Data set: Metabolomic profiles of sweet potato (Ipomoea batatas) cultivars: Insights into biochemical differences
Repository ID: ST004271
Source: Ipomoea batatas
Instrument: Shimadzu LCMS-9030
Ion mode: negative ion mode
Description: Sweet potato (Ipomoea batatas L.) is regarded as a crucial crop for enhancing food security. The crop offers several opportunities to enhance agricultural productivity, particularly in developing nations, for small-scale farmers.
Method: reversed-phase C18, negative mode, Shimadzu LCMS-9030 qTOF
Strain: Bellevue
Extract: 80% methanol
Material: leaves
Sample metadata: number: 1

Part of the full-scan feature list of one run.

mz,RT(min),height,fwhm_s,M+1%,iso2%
423.6308,4.57,8.7e2,1,-,-
423.5522,4.57,1.9e3,2,-,-
315.1275,4.58,2.9e3,6,-,-
492.0307,4.58,1.7e3,6,-,-
423.5310,4.58,1.5e3,2,-,-
931.2700,4.58,1.4e3,6,-,-
423.2314,4.58,1.0e3,1,-,-
513.0100,4.58,1.6e3,8,-,-
577.2698,4.58,1.7e3,11,-,-
193.0872,4.58,1.5e3,5,-,-
589.3609,4.58,1.1e3,6,-,-
241.0492,4.59,1.2e3,5,-,-
423.4696,4.59,8.6e2,1,-,-
480.9989,4.60,1.3e3,8,-,-
423.1641,4.61,2.6e3,8,-,-
635.3660,4.61,1.4e3,6,-,-
620.2783,4.61,9.3e2,3,-,-
465.1906,4.62,1.8e3,8,-,-
598.2818,4.62,1.1e3,5,-,-
537.2808,4.62,9.3e2,3,-,-
705.2417,4.63,1.4e3,7,-,-
436.2198,4.63,9.1e2,11,-,-
431.2284,4.63,9.3e2,5,-,-
721.2660,4.64,2.5e3,5,43,-
711.2402,4.64,1.4e3,5,-,-
900.3429,4.64,1.0e3,3,-,-
319.1225,4.64,9.6e2,5,-,-
583.3260,4.64,9.4e2,4,-,-
888.4177,4.64,2.2e3,4,-,-
887.4119,4.64,1.1e3,4,-,-
531.3194,4.64,9.7e2,5,-,-
281.1377,4.64,2.7e3,5,20,-
677.2480,4.64,1.5e3,5,-,-
665.1550,4.64,1.1e3,5,-,-
712.2373,4.64,1.0e3,6,-,-
720.2651,4.65,3.5e3,5,-,-
393.1475,4.65,3.2e3,2,-,-
719.2595,4.65,2.4e3,5,-,-
770.2596,4.65,2.1e3,5,71,37
710.2374,4.65,1.9e3,5,-,-
567.2582,4.65,9.1e2,7,-,-
673.2548,4.65,8.6e2,2,-,-
423.1503,4.65,1.2e3,2,-,-
183.1390,4.65,1.1e3,4,-,-
645.1755,4.65,1.2e3,7,-,-
195.1393,4.65,9.0e2,4,-,-
889.4205,4.66,1.3e3,4,-,-
644.1753,4.66,2.3e3,7,-,-
313.0723,4.67,2.6e3,7,-,-
713.3626,4.67,1.3e3,6,-,-
661.2484,4.67,9.4e2,9,-,-
839.0595,4.67,9.4e2,4,-,-
312.9978,4.67,1.6e3,1,-,-
693.3504,4.67,1.1e3,7,-,-
625.2583,4.67,9.8e2,6,-,-
909.1581,4.68,1.0e3,7,63,-
559.2568,4.68,3.0e3,6,-,-
737.2450,4.68,9.9e2,13,-,-
415.0113,4.68,3.1e3,8,-,-
809.0493,4.68,1.4e3,5,46,-
213.2383,4.68,1.1e3,1,-,-
669.2548,4.69,2.7e3,15,42,-
450.9887,4.69,1.2e3,7,-,-
457.2455,4.69,1.2e3,7,-,-
602.2702,4.69,1.1e3,5,-,-
650.2808,4.69,1.1e3,4,-,-
560.2597,4.70,1.1e3,5,-,-
745.2490,4.70,9.9e2,12,-,-
503.2510,4.70,2.3e3,8,-,-
482.9993,4.70,1.5e3,9,-,-
757.3887,4.70,8.8e2,7,-,-
601.2669,4.71,2.9e3,6,-,-
329.2338,4.72,2.9e3,7,28,-
647.4264,4.72,2.3e3,1,-,-
957.2526,4.72,1.6e3,4,48,-
587.2116,4.72,1.3e3,6,-,-
393.1312,4.73,9.8e2,4,-,-
585.1971,4.73,1.7e3,6,-,-
727.2293,4.74,2.0e3,7,-,-
501.1882,4.74,1.2e3,7,-,-
647.4239,4.75,2.3e3,3,-,-
557.1712,4.75,1.4e3,5,-,-
393.1609,4.75,2.7e3,4,-,-
385.2239,4.76,9.2e2,6,-,-
251.0956,4.76,8.6e2,6,-,-
603.1421,4.76,1.2e3,2,-,-
537.2835,4.77,1.2e3,7,-,-
581.2731,4.77,1.2e3,12,-,-
728.2333,4.77,1.0e3,9,-,-
731.3291,4.78,1.5e3,5,35,-
671.2690,4.78,1.6e3,14,-,-
741.3570,4.78,1.4e3,5,-,-
481.2074,4.78,1.6e3,7,-,-
785.3846,4.78,1.2e3,6,-,-
775.3550,4.78,1.1e3,6,-,-
571.4012,4.78,9.5e2,5,-,-
575.2149,4.79,1.1e3,6,-,-
661.2472,4.79,9.8e2,5,-,-
515.2508,4.79,8.9e2,3,-,-
577.2826,4.80,9.3e2,3,-,-
597.2492,4.80,9.6e2,5,-,-
733.3665,4.80,1.1e3,7,46,-
641.2630,4.80,9.8e2,4,-,-
489.2709,4.81,2.1e3,6,-,-
647.4104,4.81,8.7e2,4,-,-
453.2143,4.82,1.4e3,6,-,-
489.2143,4.82,8.9e2,6,-,-
539.2153,4.83,2.3e3,6,35,-
563.2795,4.84,1.2e3,6,-,-
495.2249,4.84,1.1e3,6,-,-
552.2336,4.84,9.2e2,5,-,-
287.2229,4.85,1.8e3,5,-,-
915.4473,4.85,1.4e3,6,-,-
285.2076,4.85,1.0e3,5,-,-
551.2150,4.85,8.9e2,5,-,-
871.4206,4.85,1.7e3,5,43,-
522.2488,4.85,1.2e3,4,-,-
591.3033,4.86,1.2e3,12,-,-
538.2358,4.87,3.5e3,5,55,-
239.1289,4.87,1.7e3,5,-,-
598.2812,4.87,1.2e3,6,-,-
516.7243,4.87,1.0e3,5,-,-
221.1545,4.87,1.7e3,3,-,-
516.2225,4.88,1.7e3,5,-,-
236.1055,4.88,2.5e3,5,-,-
361.1637,4.89,3.0e3,5,-,-
395.0099,4.89,1.2e3,9,-,-
321.1381,4.89,3.0e3,7,23,-
413.1954,4.90,1.8e3,6,-,-
309.1713,4.90,9.1e2,7,-,-
223.1107,4.92,1.4e3,5,-,-
663.2670,4.92,9.9e2,6,-,-
311.1868,4.96,2.2e3,5,23,-
509.2383,4.97,2.5e3,6,31,-
453.2262,4.97,1.4e3,5,35,-
971.4884,4.97,2.7e3,4,-,-
463.2560,4.97,2.2e3,7,-,-
505.2664,4.97,1.7e3,6,-,-
583.2171,4.98,3.1e3,6,-,-
993.4702,4.98,1.9e3,4,65,-
543.1995,4.98,1.3e3,5,-,-
490.2646,4.98,1.2e3,6,-,-
441.2503,4.98,1.7e3,5,-,-
554.2313,4.98,1.5e3,5,-,-
194.0823,4.98,1.0e3,6,-,-
621.2157,4.99,2.1e3,7,39,-
567.2232,4.99,9.9e2,7,-,-
521.2171,4.99,8.9e2,6,-,-
972.4907,4.99,1.6e3,4,-,-
584.2205,4.99,1.2e3,6,-,-
565.2707,5.00,1.2e3,5,-,-
585.1657,5.00,1.1e3,7,-,-
727.2410,5.01,1.4e3,3,-,-
565.2707,5.02,1.2e3,5,-,-
479.2058,5.04,2.4e3,7,-,-
341.2343,5.04,1.1e3,11,-,-
435.2164,5.05,3.7e3,7,22,41
573.3294,5.09,1.6e3,6,40,-
737.3621,5.13,1.5e3,5,-,-
691.3565,5.13,9.2e2,11,-,-
669.2556,5.14,9.5e2,6,-,-
595.3347,5.14,1.3e3,5,42,-
648.2754,5.15,3.1e3,6,-,-
449.1743,5.15,1.4e3,5,-,-
603.2824,5.15,3.8e3,5,37,-
459.2031,5.16,1.0e3,6,-,-
251.1655,5.17,1.9e3,5,-,-
477.2252,5.19,9.5e2,9,-,-
403.1775,5.21,9.4e2,5,-,-
593.1322,5.22,2.4e3,6,40,-
523.2918,5.24,2.3e3,11,32,-
741.3927,5.25,1.4e3,5,-,-
661.2849,5.26,1.0e3,7,-,-
565.2789,5.26,1.0e3,13,-,-
629.1973,5.27,9.6e2,9,-,-
496.2296,5.27,8.8e2,5,-,-
549.1051,5.27,2.0e3,5,36,-
697.3672,5.27,1.2e3,5,-,-
562.2760,5.27,9.4e2,5,-,-
551.1806,5.27,8.9e2,9,-,-
653.4427,5.28,1.2e3,6,63,-
561.2732,5.29,1.9e3,5,-,-
663.4752,5.30,1.0e3,3,-,-
749.4182,5.30,9.9e2,5,69,-
493.3340,5.32,9.2e2,5,-,-
573.3294,5.33,1.4e3,10,-,-
253.1035,5.34,1.0e3,7,-,-
575.3086,5.35,2.3e3,11,-,-
471.2606,5.36,1.5e3,7,39,-
469.2451,5.37,1.0e3,6,-,-
576.3112,5.37,8.9e2,4,-,-
594.2689,5.37,9.4e2,12,-,-
287.2424,5.38,9.4e2,5,-,-
593.2651,5.38,2.6e3,10,-,-
737.3650,5.39,9.3e2,4,-,-
354.2269,5.40,1.4e3,4,-,-
493.3428,5.40,1.2e3,2,-,-
493.3507,5.41,1.4e3,2,-,-
310.2106,5.44,1.7e3,5,-,-
377.1957,5.44,1.0e3,5,-,-
448.2434,5.46,3.3e3,6,-,-
469.2223,5.46,1.5e3,4,-,-
479.2658,5.46,9.4e2,5,-,-
360.2761,5.48,1.3e3,5,-,-
561.2914,5.50,1.0e3,4,-,-
387.2870,5.50,9.9e2,6,-,-
505.2814,5.52,1.2e3,7,-,-
841.4109,5.53,9.0e2,7,-,-
469.2453,5.54,1.1e3,10,-,-
471.2606,5.55,1.8e3,7,39,-
429.2503,5.55,1.5e3,7,-,-
693.3353,5.61,1.3e3,6,-,-
447.1351,5.63,1.8e3,7,-,-
233.1549,5.65,1.8e3,6,-,-
463.2017,5.67,2.7e3,6,27,-
311.2233,5.67,1.1e3,6,-,-
360.2760,5.68,1.2e3,5,-,-
652.2514,5.69,8.7e2,4,-,-
651.2474,5.70,1.9e3,6,-,-
291.1969,5.71,1.7e3,5,-,-
631.2782,5.73,1.0e3,5,-,-
429.2502,5.76,2.2e3,11,31,-
431.2446,5.76,3.4e3,5,-,-
221.1549,5.76,1.5e3,5,-,-
432.2484,5.78,9.4e2,5,-,-
711.2350,5.80,1.5e3,6,36,-
433.2594,5.81,1.7e3,6,-,-
577.3602,5.81,1.2e3,5,-,-
531.2822,5.88,1.2e3,5,-,-
707.3510,5.89,2.0e3,5,-,-
144.9231,5.89,9.0e2,22,-,-
315.2546,5.91,1.4e3,4,-,-
631.2781,5.91,1.1e3,4,-,-
269.1314,5.93,1.1e3,9,-,-
695.3512,5.93,1.2e3,5,51,-
353.1786,5.93,1.1e3,9,-,-
461.2320,5.97,2.0e3,13,-,-
673.2173,5.98,1.5e3,5,65,-
275.2020,5.98,8.7e2,7,-,-
741.1474,5.99,1.4e3,5,-,-
393.1387,5.99,9.2e2,4,-,-
117.9282,6.01,9.1e2,20,-,-
361.2001,6.01,2.6e3,5,24,-
707.3517,6.03,2.1e3,6,-,-
787.3386,6.03,8.7e2,6,-,-
720.3544,6.03,3.1e3,6,-,-
673.3459,6.04,1.2e3,6,-,-
625.2336,6.04,8.8e2,5,-,-
593.2077,6.04,9.5e2,5,-,-
709.3230,6.05,1.1e3,5,-,-
708.3535,6.05,8.7e2,6,-,-
462.2584,6.05,2.1e3,6,-,-
883.4214,6.05,1.6e3,12,-,-
494.2852,6.06,2.5e3,6,-,-
529.2481,6.06,1.2e3,5,-,-
291.1968,6.06,2.1e3,7,-,-
464.2742,6.06,2.0e3,6,-,-
695.3508,6.07,1.4e3,5,-,-
720.2253,6.09,3.5e3,6,-,-
629.2127,6.09,9.3e2,3,-,-
250.1451,6.09,2.4e3,5,-,-
628.2139,6.09,1.3e3,5,-,-
627.2116,6.10,2.3e3,6,-,-
126.9047,6.10,1.5e3,86,-,-
721.2239,6.10,1.9e3,6,46,-
315.2545,6.11,1.2e3,5,-,-
263.1651,6.14,1.2e3,3,-,-
461.2329,6.16,1.7e3,5,-,-
545.2982,6.16,1.6e3,2,-,-
721.5283,6.17,2.8e3,1,-,-
819.1845,6.17,8.7e2,2,-,-
547.2690,6.17,1.6e3,3,-,-
463.2483,6.18,1.6e3,10,-,-
733.2386,6.18,1.1e3,6,54,-
723.2234,6.19,2.5e3,1,-,-
789.5143,6.19,1.4e3,1,-,-
721.2320,6.19,1.3e3,2,-,-
676.1015,6.19,1.1e3,2,-,-
723.5716,6.19,2.4e3,7,-,-
809.4370,6.19,9.0e2,1,-,-
791.3607,6.20,3.5e3,16,31,-
807.4926,6.20,2.1e3,3,-,-
712.4945,6.20,1.7e3,2,-,-
676.5937,6.20,1.1e3,2,-,-
677.1307,6.20,9.7e2,2,-,-
724.4894,6.20,1.7e3,5,-,-
676.5532,6.20,1.8e3,2,-,-
808.4531,6.20,1.5e3,4,-,-
723.7661,6.20,1.2e3,3,112,-
724.6118,6.20,1.1e3,2,-,-
726.3741,6.20,1.0e3,6,-,-
725.1297,6.20,9.2e2,4,-,-
722.9668,6.21,3.3e3,6,-,-
721.6462,6.21,3.2e3,6,111,-
721.8352,6.21,3.1e3,4,-,-
721.8989,6.21,3.0e3,6,-,-
678.3704,6.21,2.2e3,14,-,-
808.4911,6.21,1.4e3,4,-,-
677.0659,6.21,1.4e3,1,-,-
712.5110,6.21,1.3e3,2,-,-
724.7382,6.21,1.1e3,4,-,-
811.3186,6.21,1.1e3,3,-,-
724.7720,6.21,9.6e2,5,-,-
675.6078,6.21,9.3e2,3,-,-
722.0658,6.21,3.7e3,6,-,-
722.6853,6.21,3.5e3,5,-,-
721.8687,6.21,3.3e3,6,-,-
789.4954,6.21,1.6e3,1,-,-
808.5850,6.21,1.1e3,2,-,-
721.9676,6.22,3.7e3,6,-,-
415.1466,6.22,3.7e3,6,22,-
724.1647,6.22,1.7e3,7,37,-
807.4534,6.22,1.7e3,15,-,-
719.2137,6.22,1.2e3,3,-,-
721.2546,6.22,1.1e3,2,-,-
724.9067,6.22,1.1e3,14,-,-
721.9958,6.22,3.8e3,5,-,-
677.0060,6.22,8.9e2,5,-,-
723.2558,6.22,3.6e3,4,-,-
807.4755,6.22,3.6e3,1,-,-
723.3234,6.22,3.3e3,6,69,-
721.6752,6.22,2.3e3,3,-,-
722.8756,6.22,2.3e3,6,-,-
722.9049,6.22,1.9e3,4,-,-
713.4900,6.22,1.5e3,4,-,-
841.3267,6.22,1.4e3,19,-,-
713.2849,6.22,1.3e3,2,-,-
722.6545,6.23,3.3e3,13,132,-
722.7175,6.23,2.5e3,15,-,-
398.1395,6.23,1.7e3,6,-,-
461.1526,6.23,1.3e3,6,-,-
675.6261,6.23,1.2e3,2,-,-
724.7017,6.23,1.0e3,4,-,-
809.4698,6.23,1.0e3,5,-,-
722.9346,6.23,2.3e3,4,-,-
716.3461,6.23,1.3e3,6,-,-
397.0296,6.23,1.1e3,2,-,-
722.8422,6.23,2.3e3,5,-,-
787.3510,6.23,1.6e3,16,46,-
740.3638,6.23,1.1e3,6,-,-
724.5133,6.23,9.6e2,2,-,-
725.5761,6.23,9.0e2,1,54,-
723.1938,6.24,3.8e3,7,-,-
722.2128,6.24,3.5e3,6,-,-
723.0342,6.24,3.0e3,7,-,-
723.8319,6.24,1.9e3,6,-,-
779.2851,6.24,1.5e3,16,-,-
724.8668,6.24,9.7e2,7,-,-
721.8000,6.24,3.2e3,7,-,-
676.2503,6.24,1.3e3,2,-,-
809.4524,6.24,1.2e3,2,-,-
724.9887,6.24,1.2e3,7,96,-
712.5256,6.24,9.7e2,2,-,-
676.6317,6.24,9.4e2,3,-,-
723.4822,6.24,3.4e3,4,-,-
724.2952,6.24,2.6e3,6,-,-
724.0715,6.24,1.3e3,4,-,-
725.5375,6.24,1.3e3,4,-,-
983.5624,6.24,1.1e3,6,-,-
723.7433,6.25,2.8e3,7,-,-
712.4769,6.25,1.9e3,2,-,-
777.2878,6.25,3.6e3,17,-,-
765.3932,6.25,2.1e3,15,-,-
713.4979,6.25,1.4e3,2,-,-
775.3451,6.25,1.2e3,16,-,-
721.2046,6.25,9.7e2,3,-,-
807.4910,6.26,2.4e3,3,-,-
847.3134,6.26,9.0e2,9,-,-
712.4982,6.26,1.3e3,2,-,-
722.2412,6.26,3.4e3,8,-,-
723.5103,6.26,2.7e3,2,-,-
724.5254,6.26,1.6e3,7,66,-
725.4568,6.26,1.0e3,6,-,-
676.4984,6.27,1.6e3,3,-,-
789.5184,6.27,1.6e3,2,-,-
793.4526,6.27,1.5e3,2,-,-
721.2476,6.27,1.2e3,2,-,-
809.4546,6.27,1.2e3,2,-,-
781.3244,6.27,1.6e3,17,-,-
713.4872,6.27,1.4e3,3,-,-
744.3491,6.27,9.2e2,8,-,-
789.1748,6.28,2.5e3,4,67,-
676.5388,6.28,1.4e3,2,-,-
780.3293,6.28,1.3e3,17,-,-
295.2282,6.28,1.9e3,3,-,-
703.2284,6.28,2.7e3,4,54,-
753.2203,6.29,1.1e3,5,-,-
723.7655,6.29,1.6e3,3,-,-
675.2642,6.29,1.3e3,1,-,-
791.1746,6.30,1.1e3,4,-,-
770.2875,6.30,8.8e2,1,-,-
545.2986,6.30,8.7e2,3,-,-
721.7708,6.30,1.5e3,7,-,-
547.2692,6.30,1.3e3,3,-,-
723.9446,6.30,1.1e3,5,-,-
779.3256,6.30,3.3e3,17,-,-
721.6760,6.30,1.4e3,2,-,-
857.3423,6.31,2.7e3,17,47,-
808.4505,6.31,1.7e3,7,-,-
713.5083,6.31,1.6e3,1,-,-
